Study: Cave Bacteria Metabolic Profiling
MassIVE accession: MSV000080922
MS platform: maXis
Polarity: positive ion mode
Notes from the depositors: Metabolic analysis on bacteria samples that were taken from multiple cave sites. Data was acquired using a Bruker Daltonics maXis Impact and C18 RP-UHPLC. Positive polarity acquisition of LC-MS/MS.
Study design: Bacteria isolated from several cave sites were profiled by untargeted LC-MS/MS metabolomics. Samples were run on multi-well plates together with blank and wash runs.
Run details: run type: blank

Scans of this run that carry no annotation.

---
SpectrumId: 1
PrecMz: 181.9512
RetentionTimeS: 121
mz: [97.9685,115.0522,118.9424,140.9678,140.0512,96.9654,111.9640,159.9688,128.9396,153.0646,129.0683,91.0568,113.9660,125.0732,152.0677,126.9719,96.0495,174.9831,118.9216,114.9664,141.1000,156.9774,119.9492,129.9325,109.9872,166.0509,135.0506,116.9725,131.9775,138.9969,107.0674,163.9368,134.0430,136.9283,136.0945,137.1005]
I: [100,21,19,14,12,11,11,11,11,11,11,11,11,11,11,10,10,10,10,9,9,9,9,9,9,9,8,8,8,8,8,8,8,8,8,8]

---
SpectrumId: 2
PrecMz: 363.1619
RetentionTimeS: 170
mz: [363.1610,305.1533,305.1922,306.1622,259.1183,159.0131,110.0712,140.9035,158.9655,361.1981,66.9871,347.1071,295.9250,272.0165,281.0722,222.0987,269.0674,117.0728,155.0402,162.9856,333.8555,126.9783,272.1095,299.1103,335.1520,231.1474,270.1935,304.0050,313.2062,324.9768,339.0659,191.8868,221.1458,261.0368,297.1295,68.0177]
I: [100,55,16,15,14,13,12,12,12,12,11,11,11,11,11,11,11,10,10,10,10,10,10,10,10,10,10,10,10,10,10,10,10,10,10,9]

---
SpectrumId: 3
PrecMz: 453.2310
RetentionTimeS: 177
mz: [453.2265,435.2191,436.2195,172.0949,110.0779,341.2323,323.0705,314.6606,207.0504,280.1687,409.1749,336.0792,121.0859,212.1644,317.1490,451.2784,263.8763,373.9543,197.0069,277.1024,340.3846,380.3315,418.2463,73.9401,197.1301,354.9775,402.8970,134.0658,259.0806,359.2711,144.9868,233.0705,365.1548,195.9982,373.3738,149.0916]
I: [100,61,18,9,8,8,8,7,7,7,7,6,6,6,6,6,6,6,6,6,6,6,6,6,6,6,6,5,5,5,5,5,5,5,5,5]

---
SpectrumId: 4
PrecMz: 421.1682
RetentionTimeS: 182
mz: [421.1679,363.1630,364.1622,305.1542,365.1656,331.2152,357.2135,355.1945,202.1104,180.9940,296.2445,112.9899,393.8481,141.1001,217.0043,282.1225,185.0189,268.9709,220.9518,275.2897,285.1187,317.9821,226.0693,361.1633,163.0270,87.0437,211.1440,360.9052,119.0843,153.0081,108.1273,172.0898,231.1244,267.0768,276.0686,121.0774]
I: [100,52,11,8,7,6,6,6,6,4,4,4,4,4,4,3,3,3,3,3,3,3,3,3,3,3,3,3,3,3,3,3,3,3,3,3]

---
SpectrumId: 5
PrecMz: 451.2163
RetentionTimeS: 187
mz: [451.2153,393.2090,394.2105,393.2601,172.0956,395.2136,84.0814,173.1010,389.0201,111.0699,311.0622,396.8918,189.0102,274.9536,97.9684,255.0147,211.1448,265.1153,378.9396,130.0841,220.8811,244.0037,278.7805,278.9066,319.8744,335.8652,448.3033,93.0614,405.2517,420.9063,124.0417,197.1315,221.0495,323.2280,403.9642,427.7774]
I: [100,24,9,3,3,2,2,2,2,2,2,2,2,2,2,2,2,2,2,2,2,2,2,2,2,2,2,2,2,2,2,2,2,2,2,2]

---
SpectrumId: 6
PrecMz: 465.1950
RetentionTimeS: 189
mz: [465.1950,407.1895,349.1815,408.1924,254.1018,172.0968,129.1023,407.2534,130.1093,133.1081,382.1216,408.2662,98.9782,197.0184,301.0400,84.0479,318.9612,427.3578,102.0533,197.0854,315.9436,152.0335,341.9837,323.2213,172.1303,287.8169,275.1088,368.1732,404.9713,301.9270,118.9889,228.0612,359.0986,379.0619,283.8915,315.0856]
I: [100,54,11,10,5,5,5,5,4,4,4,4,4,3,3,3,3,3,3,3,3,3,3,3,3,3,3,3,3,3,3,3,3,3,3,3]

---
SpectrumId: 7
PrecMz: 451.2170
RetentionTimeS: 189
mz: [451.2157,393.2082,129.1012,172.0960,197.1285,254.0997,85.0312,260.0547,359.2493,335.1586,186.1081,200.1614,374.1704,238.9961,377.4497,155.0978,356.8796,394.2230,194.0831,313.0952,445.4623,369.3985,202.0360,435.2092,246.1255,303.8713,345.3850,158.0776,171.0991,271.1759,288.8126,337.1047,380.4215,435.7820,242.0451,342.2594]
I: [100,42,14,13,9,8,7,7,7,7,6,6,6,6,6,6,6,6,6,6,6,6,6,5,5,5,5,5,5,5,5,5,5,5,5,5]

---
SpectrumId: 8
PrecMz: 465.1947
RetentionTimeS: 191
mz: [465.1924,407.1886,172.0994,349.1888,254.0947,193.0763,331.0842,160.9876,136.0481,233.7305,291.1956,422.7063,136.0829,408.1930,141.1378,365.9451,463.1675,109.9830,233.1626,302.9225,153.1236,257.1202,364.1563,189.0018,204.0640,289.9081,303.0921,271.0711,344.9012,348.4135,130.0843,275.1752,323.0317,372.2463,408.8246,158.9913]
I: [100,55,17,8,7,6,6,6,6,6,6,6,6,6,6,6,6,6,6,6,5,5,5,5,5,5,5,5,5,5,5,5,5,5,5,5]

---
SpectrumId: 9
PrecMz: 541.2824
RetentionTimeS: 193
mz: [541.2854,523.2719,539.2722,303.1164,437.0900,172.0964,197.1266,514.3610,206.0652,377.0713,294.0214,100.0729,135.1061,152.0555,264.1417,367.8719,430.3257,297.9566,336.1200,129.1143,181.1330,348.9926,403.3887,391.1386,461.1848,242.0729,361.7478,449.3136,518.2590,251.0928,327.1427,387.4518,398.3898,411.9400,295.8785,326.0578]
I: [100,34,17,14,14,13,12,12,11,10,10,9,9,9,9,9,9,9,9,9,9,9,9,9,9,8,8,8,8,8,8,8,8,8,8,8]

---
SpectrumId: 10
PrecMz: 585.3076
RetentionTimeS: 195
mz: [585.3096,567.2967,568.3008,305.1332,495.5950,541.2478,569.3102,421.2151,157.0818,465.0037,401.0636,542.2479,232.9273,370.3878,470.8387,527.2567,523.8116,172.0984,526.9144,439.3777,462.2644,199.9670,423.4373,383.0811,393.1847,342.7405,466.8058,142.0861,242.1156,287.9377,336.9418,468.3316,515.2709,541.1442,570.0713,285.0542]
I: [100,36,8,6,5,4,4,4,4,4,4,4,4,4,4,4,4,4,3,3,3,3,3,3,3,3,3,3,3,3,3,3,3,3,3,3]

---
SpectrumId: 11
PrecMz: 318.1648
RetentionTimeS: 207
mz: [221.9219,205.0590,274.0014,248.0817,196.9876,217.9686,236.0763,315.6601,229.1429,99.0553,176.9395,266.1873,216.0652,166.0509,145.0205,190.9772,290.1551,110.0852,182.0437,185.1167,207.0621,233.0704,264.9272,96.0768,165.0253,255.1427,286.6847,193.1369,208.9715,117.9351,127.1133,137.0934,149.9669,315.8232,189.0544,294.1627]
I: [100,95,95,94,93,93,92,92,88,87,86,84,83,82,81,81,81,80,80,80,80,80,80,78,78,78,78,77,77,76,76,76,76,76,75,75]

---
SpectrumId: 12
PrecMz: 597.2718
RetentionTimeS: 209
mz: [597.2747,539.2672,556.8647,449.2414,408.9085,437.9709,352.9806,129.1051,346.2200,361.9956,299.9975,98.9860,136.9956,470.2096,530.9471,183.1260,368.9168,594.1318,327.1783,376.9975,445.3904,493.7784,164.0792,331.1598,475.4050,565.7988,156.0075,433.8042,438.4169,481.3483,576.3539,422.1870,437.2308,242.9083,299.1353,414.8833]
I: [100,33,10,10,10,10,9,9,9,9,9,8,8,8,8,8,8,8,8,8,8,8,8,8,8,8,8,8,8,8,7,7,7,7,7,7]

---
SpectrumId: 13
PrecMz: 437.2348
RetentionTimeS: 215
mz: [437.2350,160.0857,215.0901,202.0074,137.0072,337.9842,377.2250,157.0719,398.1392,290.0363,112.1427,136.9258,185.0056,212.0863,259.0550,266.1270,265.0466,301.9679,185.0365,129.9549,200.0092,291.1918,332.9817,335.1580,161.9396,172.0971,198.9551,204.1035,367.1357,141.0242,309.1850,324.3438,159.9901,165.0915,254.9760,270.1322]
I: [100,20,15,14,14,14,14,13,13,13,13,13,13,13,13,12,12,12,12,12,12,12,12,12,12,12,12,12,12,11,11,11,11,11,11,11]

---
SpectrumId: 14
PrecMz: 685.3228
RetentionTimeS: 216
mz: [685.3221,561.6735,510.5040,525.2960,568.2931,303.0674,405.9672,85.0476,452.0219,377.1864,516.7251,521.6439,557.1835,652.2087,158.0824,363.0375,527.8047,191.1061,197.0208,627.3253,623.1219,277.1127,457.9771,562.1730,585.4228,428.3972,451.0926,157.1366,632.8605,133.0711,134.9327,173.1277,297.1547,519.1046,465.0442,471.2487]
I: [100,14,13,13,13,12,12,11,11,11,11,11,11,11,10,10,10,10,10,10,10,10,10,10,10,9,9,9,9,9,9,9,9,9,9,9]

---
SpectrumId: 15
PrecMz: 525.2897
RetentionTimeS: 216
mz: [525.2856,279.1017,523.2726,522.9796,511.8430,377.9744,327.1816,170.0551,372.9517,419.2307,271.0281,435.2957,197.0069,267.9834,371.8968,155.1198,186.1402,327.6744,414.9397,157.1366,259.0678,446.1455,153.9806,173.0623,397.7545,451.5064,513.2786,148.0643,227.1131,274.9034,275.0352,323.1313,476.8755,348.9474,387.9952,118.0840]
I: [100,14,14,12,10,10,10,10,10,10,9,9,9,9,9,9,9,9,9,9,9,9,9,9,9,9,8,8,8,8,8,8,8,8,8,8]

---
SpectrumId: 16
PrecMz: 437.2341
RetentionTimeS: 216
mz: [437.2333,110.0710,129.1020,421.0928,84.0833,145.0562,211.1443,284.9704,95.0603,406.8648,434.7277,160.9722,130.0887,402.2828,100.9696,267.9379,277.1293,376.1139,365.3401,277.1591,303.1289,181.0952,392.9799,379.8975,108.0568,197.0191,337.8307,177.0441,207.1170,213.9837,302.9705,333.1521,334.1143,339.0961,382.8867,299.8163]
I: [100,18,15,14,14,13,13,13,13,13,13,12,12,12,12,12,12,12,11,11,11,10,10,10,10,10,10,10,10,10,10,10,10,10,10,10]

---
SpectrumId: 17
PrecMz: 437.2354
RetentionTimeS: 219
mz: [437.2373,105.0346,172.0963,115.9682,244.1649,129.1053,274.1249,352.8241,62.9975,267.0572,377.1021,172.1134,181.0822,349.9289,182.0679,113.0921,323.9935,115.0858,309.7485,99.0771,211.9910,244.0800,338.2150,83.0630,304.1519,307.0535,232.9319,302.9640,310.1895,393.7256,213.0923,295.9297,394.1872,108.0590,313.9679,178.0456]
I: [100,24,16,15,13,12,12,12,12,12,12,11,11,11,11,11,11,11,11,10,10,10,10,10,10,10,10,10,10,10,10,10,10,10,10,10]

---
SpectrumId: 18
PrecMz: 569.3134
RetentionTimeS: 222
mz: [569.3137,567.3046,108.1438,397.0143,101.0716,432.7787,517.2820,141.1048,309.7906,421.1589,544.4439,260.1317,359.1099,463.9766,498.7609,522.2308,283.9953,185.0925,460.2078,206.9164,261.0454,269.0785,451.3806,457.9419,282.1826,313.0248,380.9762,410.7844,273.8832,293.0780,338.1713,366.9270,427.3044,452.9827,515.4256,113.1069]
I: [100,17,9,9,8,8,8,8,8,8,7,7,7,7,7,7,7,7,7,7,7,7,7,7,7,7,7,7,7,7,7,7,7,7,7,7]

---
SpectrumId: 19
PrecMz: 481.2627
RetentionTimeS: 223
mz: [481.2623,110.0726,172.0957,169.0175,184.1040,280.1194,151.1499,125.1065,186.1119,470.2274,375.9142,465.1914,164.9207,102.0733,270.0738,309.1087,336.6851,231.1454,242.9644,390.0228,442.2919,359.1847,437.0692,463.7951,139.0767,148.0742,311.1671,158.0827,248.8918,300.7882,180.8870,331.7827,377.6737,407.0620,437.9257,255.0621]
I: [100,43,19,14,14,14,13,13,13,13,13,13,12,12,12,12,12,11,11,11,11,11,11,11,11,11,11,11,11,11,10,10,10,10,10,10]

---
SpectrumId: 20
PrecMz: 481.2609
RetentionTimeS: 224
mz: [481.2627,129.1032,452.4792,349.3713,84.0435,439.1639,350.8256,88.0434,272.1554,374.9050,450.2704,140.0818,183.0401,211.1536,144.0359,245.1038,252.0866,181.1330,245.0740,289.0152,201.1215,415.7466,202.8958,288.9578,363.1365,465.2410,105.0326,162.1018,278.0836,362.6935,390.9930,283.0751,193.0818,416.8213,209.0894,348.9182]
I: [100,18,16,14,13,12,12,12,12,12,12,11,11,11,11,11,11,11,11,11,11,11,10,10,10,10,10,10,10,10,10,10,10,10,10,10]

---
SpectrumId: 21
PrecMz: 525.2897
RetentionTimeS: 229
mz: [525.2864,325.3831,313.2020,512.1854,172.0963,102.0511,369.0391,315.0677,334.1946,338.0247,387.1072,292.9042,321.9963,405.8314,227.0684,371.2100,508.2521,212.8717,332.1410,397.0297,466.3813,101.9869,168.0677,400.9726,486.6794,171.0340,195.1116,349.2968,361.1730,461.7267,499.0001,180.0777,217.1447,494.7420,185.1275,228.1690]
I: [100,10,10,9,9,9,9,8,8,8,8,8,8,8,8,8,8,8,8,8,8,8,8,8,8,8,8,8,8,8,8,8,8,8,7,7]

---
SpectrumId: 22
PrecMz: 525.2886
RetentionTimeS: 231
mz: [525.2856,244.1705,400.8253,206.1392,332.3946,406.3962,309.9478,296.0014,380.0723,453.9982,112.0859,373.8356,138.1264,286.9102,423.9698,202.0499,132.0847,115.0879,211.1091,388.8496,84.0423,263.9412,399.7793,314.1298,324.1186,439.1992,294.1575,299.2318,336.4113,129.1019,265.9635,269.0064,442.4588,110.0705,485.7371,180.1070]
I: [100,18,12,11,11,11,11,10,10,10,10,10,10,10,9,9,9,9,9,9,9,9,9,9,8,8,8,8,8,8,8,8,8,8,8,8]

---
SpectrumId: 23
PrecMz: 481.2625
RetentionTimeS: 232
mz: [481.2620,110.0725,173.1329,318.0701,152.1484,383.9532,373.3588,173.1068,339.9715,340.9508,256.8936,160.9193,213.1297,257.0943,273.1101,290.9273,386.1766,158.0775,248.1753,276.0978,130.1227,168.1011,232.9740,345.1369,395.1581,344.6607,103.0535,277.1326,347.1006,84.0478,231.1299,467.8588,150.0641,156.0769,216.0474,312.6902]
I: [100,14,13,11,10,10,9,9,9,9,9,9,9,9,9,9,9,9,9,9,9,8,8,8,8,8,8,8,8,8,8,8,8,8,8,8]

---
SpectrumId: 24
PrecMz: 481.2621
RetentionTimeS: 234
mz: [481.2630,187.1153,172.0960,84.0806,167.0924,342.2003,174.9031,293.2411,192.9602,268.1171,204.9394,386.9156,165.1121,243.0679,101.0573,305.0364,209.0577,305.1753,156.0796,215.9658,272.0602,287.0213,351.0675,369.9485,112.0880,120.0776,198.1331,269.9070,341.9723,110.0726,366.9837,227.1253,242.0046,266.1710,340.8741,369.7039]
I: [100,11,10,10,8,7,7,7,7,7,7,7,6,6,6,6,6,6,6,6,6,6,6,6,6,6,6,6,6,6,6,6,6,6,6,6]

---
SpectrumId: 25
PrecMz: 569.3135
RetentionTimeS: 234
mz: [569.3146,240.1312,390.0775,507.3383,415.4829,255.0492,347.2158,420.0171,174.0576,129.1016,406.3362,119.0538,491.3257,142.1242,187.0800,314.0782,427.1766,429.4516,506.2017,303.9334,126.0554,175.0950,417.4544,143.0594,526.3267,537.8494,483.7108,355.1989,451.1859,558.7617,136.0991,237.1342,431.1670,500.8980,228.1210,521.0363]
I: [100,16,16,15,15,14,14,14,13,13,13,13,13,12,12,12,12,12,12,12,12,12,12,12,12,12,11,11,11,11,11,11,11,11,11,11]

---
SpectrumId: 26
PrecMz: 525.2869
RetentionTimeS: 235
mz: [525.2869,186.1093,424.8748,84.9578,304.1483,331.1165,209.0893,472.0305,144.0001,181.0919,252.0548,212.0690,336.0577,376.2338,394.0567,248.9559,268.1887,430.1274,84.0806,110.0705,91.0548,239.1280,297.8235,161.1086,373.1325,308.3853,484.8875,285.7585,331.2117,422.9267,210.0620,356.2974,401.3985,138.0797,209.1324,241.0099]
I: [100,18,11,10,10,10,10,9,9,9,9,9,9,9,9,9,8,8,8,8,8,8,8,8,8,8,8,8,8,8,7,7,7,7,7,7]

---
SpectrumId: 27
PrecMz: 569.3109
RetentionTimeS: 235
mz: [569.3107,352.1745,505.1422,556.1334,355.1127,268.1561,342.1009,111.0759,120.0807,411.9007,451.4308,116.0752,156.0721,407.4829,554.9012,486.9074,423.2129,186.1051,217.1273,317.0891,170.9299,284.1256,302.0027,464.8671,487.1970,172.0988,211.1264,303.1541,315.9751,337.1935,459.0480,141.0007,253.1606,290.9445,454.0066,498.2632]
I: [100,12,11,11,11,10,10,10,10,10,10,9,9,9,9,9,9,9,9,9,9,9,9,9,9,9,9,9,9,9,9,9,9,9,9,9]

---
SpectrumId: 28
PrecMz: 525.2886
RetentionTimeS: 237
mz: [525.2882,377.9550,338.1304,415.7134,457.8857,104.0508,130.0841,109.0509,133.0917,328.6791,227.0991,250.1156,152.9807,392.4638,172.0935,110.0706,235.1179,472.2632,225.1730,228.1027,399.4411,143.1163,224.1362,228.9531,259.1446,290.1378,297.0245,319.0450,335.0451,138.0623,472.9849,197.1249,438.0746,156.9971,185.1138,258.0865]
I: [100,12,11,11,11,10,10,10,10,10,10,10,10,10,9,9,9,9,9,9,9,9,9,9,9,9,9,9,9,9,9,9,9,8,8,8]

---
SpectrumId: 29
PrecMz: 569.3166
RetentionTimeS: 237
mz: [569.3161,381.3751,140.9935,443.4749,335.4127,146.0394,372.9862,110.0712,268.9572,408.9283,138.9992,293.1386,408.2091,171.1300,270.9822,379.9401,495.3297,87.0445,140.0180,490.7790,527.7180,203.0993,225.1253,410.9447,433.8619,324.0967,305.1715,342.1043,356.6611,378.6548,394.6840,444.1031,461.0088,62.9959,212.1048,237.1238]
I: [100,16,16,15,14,14,14,13,13,13,13,13,13,13,13,13,13,12,12,12,12,12,12,12,12,12,12,12,12,12,12,12,12,12,12,11]

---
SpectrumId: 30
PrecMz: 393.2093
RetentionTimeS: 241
mz: [393.2120,110.0709,303.1958,83.0630,285.0922,307.1353,195.1089,179.0455,309.1510,154.0597,177.0681,321.9322,136.0782,114.8513,194.0857,159.0900,86.0995,241.0501,310.1583,84.0132,130.0843,311.9388,325.1501,317.1069,327.1857,174.9873,166.0842,135.0760,171.9842,178.0323,179.1160,310.1089,234.9994,229.0813,313.2357,364.2130]
I: [100,48,23,23,19,19,18,17,16,16,16,16,16,15,15,14,14,14,14,14,14,14,14,13,13,13,13,13,13,13,13,13,13,12,12,12]

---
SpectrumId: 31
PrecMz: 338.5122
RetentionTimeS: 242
mz: [110.0712,244.1664,130.0871,331.2114,93.0448,296.1553,287.0652,228.0100,274.1495,195.1096,236.1741,147.1133,297.0583,203.1186,299.0909,129.1006,150.0911,272.0808,146.0661,313.1891,139.9830,167.1195,84.0835,138.0672,130.0662,101.9528,217.1363,225.0719,288.9611,124.0880,95.0578,99.0533,106.9933,90.8975,88.9709,195.0863]
I: [100,27,25,24,19,18,18,17,16,16,16,15,15,15,15,15,14,14,14,13,12,12,12,12,11,11,11,10,10,10,10,10,10,10,10,10]

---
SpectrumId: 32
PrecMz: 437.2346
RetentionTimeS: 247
mz: [437.2343,172.0973,387.1925,334.8411,110.0735,317.1310,265.0398,199.0873,241.0063,433.2158,209.1838,111.0820,120.0780,232.1190,364.9447,256.1069,178.0504,203.1360,129.1017,383.3922,198.1523,234.0643,285.7223,116.0707,236.8920,136.0723,84.0808,319.9479,203.0595,281.0475,158.1098,225.1313,176.9355,411.0612,191.0565,337.0526]
I: [100,18,17,13,12,12,12,12,12,11,11,11,11,10,10,10,10,10,10,10,10,10,10,10,10,9,9,9,9,9,9,9,9,9,9,9]

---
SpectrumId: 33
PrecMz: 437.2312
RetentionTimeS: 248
mz: [437.2344,110.0706,172.1000,120.0800,237.1441,235.1326,238.1384,289.9779,84.9587,232.9400,293.9076,353.9175,283.1471,136.0765,204.9188,434.1631,112.0895,198.1072,337.1704,370.1957,136.0986,166.9968,218.1967,311.8042,344.3093,119.0729,166.0963,181.0867,194.9888,213.0798,315.9174,168.1212,175.0260,290.9061,130.0883,158.0570]
I: [100,22,18,16,14,13,13,13,13,12,12,12,12,11,11,11,11,11,11,11,11,11,11,11,11,11,11,11,11,11,11,10,10,10,10,10]

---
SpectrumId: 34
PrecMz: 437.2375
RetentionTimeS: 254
mz: [437.2341,110.0735,86.0976,170.0719,141.1047,331.2143,172.0954,376.7084,339.8694,103.0565,167.0866,329.1533,192.9547,231.1121,323.0355,315.1595,422.2241,105.0387,129.1061,362.6707,330.0974,435.2673,319.0675,223.0546,251.1784,179.0043,270.1815,321.2050,97.9663,155.0755,163.0725,310.1194,186.0633,298.0810,302.1445,163.9088]
I: [100,20,12,12,11,11,11,11,10,10,10,10,10,10,10,9,9,9,9,9,8,8,8,8,8,8,8,8,8,8,8,8,8,8,8,8]

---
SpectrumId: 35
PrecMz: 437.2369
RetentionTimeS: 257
mz: [437.2339,98.9762,129.1026,363.8338,167.0951,288.9408,321.8359,279.1408,373.2902,313.0844,307.9389,136.0829,241.0347,170.0191,266.1841,287.1292,294.1610,214.9330,238.1578,130.0627,144.1004,159.1015,381.1777,386.8611,426.9139,352.1374,399.0724,167.0643,240.0789,231.0184,291.1176,317.1211,373.0367,413.9448,235.1366,343.1534]
I: [100,10,10,10,10,10,10,9,9,9,9,9,9,8,8,8,8,8,8,8,8,8,8,8,8,8,8,8,8,8,8,8,8,8,8,8]

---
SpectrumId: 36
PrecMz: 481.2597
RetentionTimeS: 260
mz: [481.2623,87.0406,84.0822,320.1929,219.1218,248.9175,224.0584,130.0680,246.1123,250.9401,265.0493,363.1769,406.9482,232.9371,308.1576,82.9468,271.0701,387.1608,438.1861,344.0845,365.9438,173.0898,204.0576,221.0987,441.7511,153.1042,464.1760,269.9258,327.0443,129.1108,216.0119,329.6738,378.1978,382.0928,246.1404,369.8633]
I: [100,15,13,12,12,12,11,11,11,11,11,11,11,11,11,11,11,11,11,10,10,10,10,10,10,10,10,10,10,10,10,10,10,10,10,10]

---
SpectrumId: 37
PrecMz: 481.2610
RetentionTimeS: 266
mz: [481.2615,251.1552,423.6800,477.2455,84.0844,110.0695,333.6794,235.1582,329.0658,113.0732,130.0919,309.0635,137.0657,156.8880,342.3553,355.3981,187.0843,248.8968,263.1091,295.1933,323.3537,466.9232,390.1945,215.1723,363.4325,428.6989,430.1859,121.9540,155.0862,171.1175,201.1314,371.0205,438.2174,159.0065,279.9733,295.1637]
I: [100,12,12,11,10,10,10,10,10,10,10,10,10,10,10,10,9,9,9,9,9,9,9,9,9,9,9,9,9,9,9,9,9,9,9,9]

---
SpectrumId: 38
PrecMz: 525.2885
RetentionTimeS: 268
mz: [525.2884,120.0776,454.4391,478.2617,86.0958,110.0712,241.1366,136.0752,244.1296,263.1475,167.0129,312.0630,133.0598,235.1153,308.9374,364.1811,237.1068,371.0009,270.0150,81.9526,358.0069,211.1480,212.1416,129.1032,269.1534,490.7666,147.1131,280.9850,323.0746,324.3765,442.5009,476.7153,349.6984,369.9334,392.7008,523.2896]
I: [100,19,17,16,16,15,14,14,14,14,13,13,13,13,13,13,13,13,13,13,13,12,12,12,12,12,12,12,12,12,12,12,12,12,12,12]

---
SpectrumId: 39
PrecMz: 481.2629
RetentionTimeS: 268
mz: [481.2631,87.0465,171.0731,172.0940,351.0938,293.9225,136.0760,432.2328,152.1511,167.1182,348.8922,391.9585,244.1835,355.0680,156.0772,101.0716,318.8120,347.9535,326.8155,396.1630,206.9335,139.0649,149.0773,215.0701,340.1260,416.6550,448.2144,290.1755,327.8261,365.1508,94.0515,217.1184,227.0595,254.9922,280.2125,380.2237]
I: [100,21,16,14,13,13,12,11,11,11,11,11,11,11,11,10,10,10,10,10,9,9,9,9,9,9,9,9,9,9,9,9,9,9,9,9]

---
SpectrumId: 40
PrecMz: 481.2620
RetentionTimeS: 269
mz: [481.2591,197.1266,213.0829,172.0970,341.2330,158.0647,293.9216,84.9613,366.0619,324.7981,368.6908,110.0750,170.0782,289.1056,378.1748,321.3360,262.9339,411.4440,218.0179,242.0751,427.1386,86.0956,98.9898,235.0639,382.3535,132.9036,344.2912,407.0407,195.0238,274.1192,323.6992,427.7098,137.0721,295.9733,330.0784,358.1939]
I: [100,12,10,9,9,9,9,8,8,8,8,8,7,7,7,7,7,7,7,7,7,6,6,6,6,6,6,6,6,6,6,6,6,6,6,6]
